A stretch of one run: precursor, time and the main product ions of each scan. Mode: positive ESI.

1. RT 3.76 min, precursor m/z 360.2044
m/e  int
316.2161  81
201.1260  13
183.1153  17
155.1088  12
138.0931  7
137.0983  8
132.1036  20
118.0884  6
116.0723  6
109.1027  100
102.0565  9
86.0975  48
85.0295  35
84.0455  17
72.0818  36
70.0659  15
67.0552  7
60.0818  11

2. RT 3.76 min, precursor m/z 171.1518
m/e  int
171.1515  100
153.0936  8
148.9791  40
130.9685  24
125.0975  5
111.0819  5
111.0456  11
107.9519  14
107.0870  5
93.0708  7
89.9411  20
89.0721  78
83.0866  29
79.0553  6
72.0454  92
71.9303  6
69.0709  5
55.0552  22

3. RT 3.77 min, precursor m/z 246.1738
m/e  int
246.1723  38
187.0992  9
99.0453  13
87.1009  58
86.0975  100
86.0439  5
85.0295  100
70.0741  5
69.0709  8
60.0818  8

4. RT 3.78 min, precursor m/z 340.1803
m/e  int
340.1797  55
235.0977  9
151.0773  5
133.0665  17
105.0713  16
91.0555  5
85.0295  100
60.0818  8

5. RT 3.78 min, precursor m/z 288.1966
m/e  int
157.0991  44
143.1198  4
132.1038  19
130.0668  8
129.1039  100
86.0976  28
72.0817  94
55.0553  5

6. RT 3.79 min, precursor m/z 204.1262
m/e  int
187.0988  9
169.0882  65
141.0927  10
127.0770  5
123.0822  30
111.0455  8
109.0663  100
81.0709  26
79.0553  5

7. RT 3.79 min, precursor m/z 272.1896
m/e  int
272.1887  79
140.1447  7
133.0337  24
123.1184  19
115.0403  7
87.0274  9
84.0820  8
81.0709  15
58.0661  100

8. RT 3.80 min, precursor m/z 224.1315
m/e  int
224.1310  100
165.0568  41
155.9764  3
134.0289  4
121.0664  24
119.0505  8
113.9650  4
95.0504  4
93.0711  71
91.0554  19
79.0552  22
77.0396  3
60.0818  9
58.0661  17

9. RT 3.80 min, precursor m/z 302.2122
m/e  int
171.1149  38
157.1359  5
143.1198  71
132.1036  8
86.0975  16
72.0817  100

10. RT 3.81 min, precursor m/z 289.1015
m/e  int
289.1007  100
272.0736  1
271.0894  2
262.0101  1
243.0948  4
213.0679  2
197.0734  2
167.0614  2
157.0991  4
132.1037  2
130.1070  2
130.0666  1
129.1040  15
86.0973  6
73.0851  2
72.0817  15
65.0398  1
55.0552  1

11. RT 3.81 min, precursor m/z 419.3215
m/e  int
277.8009  6
149.0254  75
127.1496  7
107.8972  5
86.0974  8
85.1022  56
72.0817  20
71.0865  100
57.0709  52

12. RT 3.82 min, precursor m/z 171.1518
m/e  int
171.1514  100
153.0936  4
148.9791  41
130.9680  24
125.9630  4
111.0822  7
111.0455  14
107.9519  13
107.0871  6
89.9413  25
89.0721  87
83.0866  27
79.0551  4
72.0819  4
72.0454  99
71.9302  8
55.0552  22

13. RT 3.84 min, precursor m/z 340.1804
m/e  int
340.1797  51
235.0996  7
133.0666  19
105.0712  19
85.0295  100
60.0818  10
57.0346  4

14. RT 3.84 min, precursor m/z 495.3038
m/e  int
495.3028  100
341.7126  7
271.0992  6
253.0891  8
249.0603  6
225.0937  24
170.0446  5
155.1199  20
113.0724  6
112.1132  32
100.0769  20
86.0976  10
84.0819  38
56.0503  8

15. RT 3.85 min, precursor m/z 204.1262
m/e  int
187.0995  9
169.0882  69
141.0929  9
127.0770  7
123.0821  25
111.0454  8
109.0663  100
99.0817  4
81.0710  26

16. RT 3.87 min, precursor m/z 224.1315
m/e  int
224.1309  100
200.9754  4
165.0566  39
134.0291  7
121.0665  25
119.0506  9
103.0552  4
95.0504  5
93.0711  71
91.0553  16
88.0226  4
79.0552  23
77.0395  3
60.0817  9
58.0661  14

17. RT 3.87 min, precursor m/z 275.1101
m/e  int
247.1143  4
116.0721  100
104.0542  20
70.0661  53
61.0117  9
56.0504  9

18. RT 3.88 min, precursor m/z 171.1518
m/e  int
171.1513  100
153.0928  5
148.9788  36
130.9682  18
125.9628  4
125.0976  6
111.0821  7
111.0458  7
107.9520  10
107.0870  5
93.0710  5
89.9410  24
89.0720  88
83.0866  27
72.0453  95
71.9303  7
69.0706  4
55.0552  22

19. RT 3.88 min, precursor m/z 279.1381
m/e  int
237.1264  12
219.1151  7
219.0591  50
201.0489  45
192.1039  7
175.1251  26
173.0539  13
149.0253  100
148.1138  24
146.0983  13
134.0981  13
122.0613  18
120.0826  7
108.0456  8
94.0662  10
84.0818  17
82.0661  24
58.0661  7

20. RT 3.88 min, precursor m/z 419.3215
m/e  int
290.9454  4
287.6829  5
274.8378  5
149.0253  80
127.1502  8
86.0973  15
85.1023  43
72.0817  7
71.0865  100
57.0709  42

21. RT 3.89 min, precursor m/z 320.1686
m/e  int
275.1087  14
116.0722  100
113.0723  9
104.0542  10
86.0975  7
70.0660  31
61.0115  7
56.0504  8

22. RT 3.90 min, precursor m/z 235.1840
m/e  int
235.1838  22
91.0553  12
86.0975  100
76.0403  11
58.0661  5

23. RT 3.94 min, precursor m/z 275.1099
m/e  int
116.0722  100
104.0542  19
70.0661  49
61.0117  11
56.0504  10

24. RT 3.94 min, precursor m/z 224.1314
m/e  int
224.1310  100
200.9757  5
177.9586  3
165.0568  37
155.9770  4
121.0665  21
119.0507  9
113.9651  4
105.0459  7
103.0556  4
95.0503  4
93.0711  66
91.0555  19
79.0552  25
77.0395  3
60.0817  9
58.0661  14

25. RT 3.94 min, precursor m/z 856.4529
m/e  int
643.3374  33
610.3246  4
496.2839  6
397.2131  11
369.2184  6
284.1276  49
256.1323  7
197.1313  6
186.1261  8
155.0835  56
127.0883  31
102.0562  10
86.0975  19
84.0455  6
72.0817  24
70.0661  100

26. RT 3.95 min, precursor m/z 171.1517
m/e  int
171.1516  100
153.0925  6
148.9791  37
130.9683  16
125.9632  10
125.0981  6
125.0622  6
111.0818  12
107.9519  12
107.0869  6
93.0712  9
89.9410  22
89.0722  83
83.0867  27
79.0553  5
72.0454  98
69.0707  5
55.0553  26

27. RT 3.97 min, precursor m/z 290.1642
m/e  int
290.1637  22
273.1368  30
255.1253  9
227.1310  37
209.1201  7
185.1194  23
169.0882  100
167.1090  17
157.1242  7
139.1138  20
127.0773  33
123.1187  6
123.0820  17
121.1029  16
111.0454  21
109.0663  36
101.0609  28
81.0710  14

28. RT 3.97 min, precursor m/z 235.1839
m/e  int
235.1843  22
194.0838  12
91.0554  58
86.0975  100
76.0403  43
58.0661  5

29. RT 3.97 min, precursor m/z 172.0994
m/e  int
172.0990  46
148.9790  54
130.9682  35
126.0929  27
125.9629  8
107.9521  16
97.0662  9
89.9411  36
76.0403  62
72.0454  5
71.9302  8
69.0709  100
55.0188  4

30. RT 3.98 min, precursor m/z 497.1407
m/e  int
422.1076  7
350.1056  9
282.0946  7
275.0736  48
247.0772  11
204.0874  7
189.0353  14
172.0628  17
148.0414  43
142.0340  11
136.9125  6
130.0516  100
120.0827  7
120.0468  6
86.0979  10
84.0455  24
76.0225  65
70.0661  15

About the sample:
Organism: Mus musculus
Mass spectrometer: Q Exactive
Dataset: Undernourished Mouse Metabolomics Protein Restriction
